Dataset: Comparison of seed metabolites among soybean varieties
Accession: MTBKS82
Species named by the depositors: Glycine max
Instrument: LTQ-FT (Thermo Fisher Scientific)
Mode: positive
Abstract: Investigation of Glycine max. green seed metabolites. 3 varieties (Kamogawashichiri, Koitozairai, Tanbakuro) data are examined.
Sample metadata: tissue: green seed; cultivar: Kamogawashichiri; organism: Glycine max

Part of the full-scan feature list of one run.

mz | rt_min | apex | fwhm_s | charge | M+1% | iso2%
540.947 | 11.66 | 1.6e3 | 91 | - | - | -
612.209 | 11.66 | 1.1e3 | 13 | - | - | -
1146.758 | 11.71 | 1.8e3 | 123 | 1 | 73 | 30
380.032 | 11.75 | 4.1e3 | 11 | 1 | 31 | -
524.198 | 11.75 | 2.7e3 | 8 | - | - | -
1118.774 | 11.75 | 1.4e3 | 22 | 1 | 74 | -
1104.709 | 11.75 | 1.1e3 | 38 | - | - | -
235.184 | 11.75 | 9.7e2 | 190 | - | - | -
1119.694 | 11.80 | 1.3e3 | 130 | 1 | 34 | -
474.219 | 11.95 | 2.6e3 | 17 | - | - | -
811.375 | 11.95 | 9.6e2 | 65 | - | - | -
609.267 | 11.99 | 1.4e3 | 62 | - | - | -
173.128 | 12.03 | 1.9e3 | 14 | - | - | -
380.023 | 12.03 | 9.4e2 | 50 | - | - | -
378.050 | 12.03 | 8.1e2 | 39 | - | - | -
322.097 | 12.06 | 7.9e3 | 8 | - | - | -
320.591 | 12.06 | 7.7e3 | 8 | - | - | -
320.588 | 12.06 | 7.2e3 | 8 | 1 | 31 | -
321.605 | 12.06 | 5.5e3 | 8 | - | - | -
321.586 | 12.06 | 2.4e3 | 8 | - | - | -
1101.578 | 12.06 | 1.7e3 | 16 | - | - | -
810.396 | 12.06 | 1.5e3 | 42 | 2 | 115 | -
236.184 | 12.06 | 1.3e3 | 13 | - | - | -
610.259 | 12.06 | 1.1e3 | 62 | - | - | -
492.157 | 12.09 | 5.1e3 | 11 | - | - | -
160.548 | 12.09 | 4.6e3 | 8 | - | - | -
376.042 | 12.09 | 4.0e3 | 8 | - | - | -
438.210 | 12.09 | 3.4e3 | 8 | - | - | -
810.942 | 12.09 | 1.4e3 | 193 | 2 | 61 | -
810.326 | 12.09 | 1.1e3 | 268 | - | - | -
1103.750 | 12.09 | 9.9e2 | 28 | - | - | -
1139.614 | 12.26 | 9.6e2 | 55 | - | - | -
810.850 | 12.26 | 8.0e2 | 14 | - | - | -
1139.654 | 12.31 | 5.1e3 | 67 | - | - | -
416.119 | 12.36 | 2.2e3 | 8 | - | - | -
626.280 | 12.36 | 1.2e3 | 29 | - | - | -
360.150 | 12.36 | 9.1e2 | 34 | - | - | -
420.186 | 12.40 | 4.6e3 | 11 | 1 | 33 | -
438.197 | 12.40 | 3.9e3 | 11 | - | - | -
469.354 | 12.40 | 1.5e3 | 119 | - | - | -
